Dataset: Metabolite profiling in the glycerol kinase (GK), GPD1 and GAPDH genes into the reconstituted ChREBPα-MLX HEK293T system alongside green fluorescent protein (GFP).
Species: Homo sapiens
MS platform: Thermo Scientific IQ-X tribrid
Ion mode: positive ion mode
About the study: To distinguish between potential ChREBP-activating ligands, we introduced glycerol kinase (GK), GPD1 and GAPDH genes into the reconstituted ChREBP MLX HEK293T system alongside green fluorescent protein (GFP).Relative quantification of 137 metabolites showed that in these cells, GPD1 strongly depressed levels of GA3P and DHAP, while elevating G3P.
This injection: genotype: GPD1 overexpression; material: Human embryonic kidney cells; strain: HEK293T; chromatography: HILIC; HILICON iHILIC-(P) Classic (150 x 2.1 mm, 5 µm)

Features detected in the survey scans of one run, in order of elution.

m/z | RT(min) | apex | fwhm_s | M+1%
306.077 | 3.82 | 5.6e4 | 20 | -
290.197 | 3.82 | 4.8e4 | 13 | -
138.055 | 3.82 | 4.6e4 | 12 | -
100.039 | 3.82 | 4.5e4 | 19 | -
427.036 | 3.82 | 4.1e4 | 10 | -
187.058 | 3.85 | 3.7e5 | 10 | -
128.071 | 3.85 | 3.6e5 | 22 | -
147.065 | 3.85 | 2.7e5 | 13 | -
203.032 | 3.85 | 2.4e5 | 10 | -
103.039 | 3.85 | 2.1e5 | 13 | -
343.198 | 3.85 | 1.3e5 | 58 | -
212.032 | 3.85 | 8.9e4 | 4 | -
196.058 | 3.85 | 8.6e4 | 9 | -
727.388 | 3.85 | 8.5e4 | 13 | -
384.117 | 3.85 | 8.1e4 | 13 | -
87.044 | 3.85 | 8.0e4 | 22 | -
227.043 | 3.85 | 6.0e4 | 4 | -
284.161 | 3.85 | 4.4e4 | 21 | -
148.061 | 3.87 | 5.7e5 | 6 | -
174.076 | 3.87 | 5.6e5 | 6 | -
454.186 | 3.87 | 5.5e5 | 6 | -
208.064 | 3.87 | 5.1e5 | 6 | -
95.060 | 3.87 | 4.8e5 | 4 | -
196.097 | 3.87 | 4.8e5 | 6 | -
180.077 | 3.87 | 4.6e5 | 6 | -
301.176 | 3.87 | 3.7e5 | 6 | -
176.092 | 3.87 | 3.6e5 | 17 | -
246.145 | 3.87 | 3.1e5 | 7 | -
158.081 | 3.87 | 2.9e5 | 20 | -
224.074 | 3.87 | 2.8e5 | 10 | 11
346.162 | 3.87 | 2.7e5 | 6 | -
329.182 | 3.87 | 2.6e5 | 10 | -
199.085 | 3.87 | 2.5e5 | 7 | -
310.129 | 3.87 | 2.2e5 | 7 | -
144.066 | 3.87 | 2.0e5 | 9 | -
204.123 | 3.87 | 1.8e5 | 16 | -
102.055 | 3.87 | 1.7e5 | 7 | -
272.124 | 3.87 | 1.7e5 | 4 | -
138.066 | 3.87 | 1.7e5 | 6 | -
205.118 | 3.87 | 1.6e5 | 7 | -
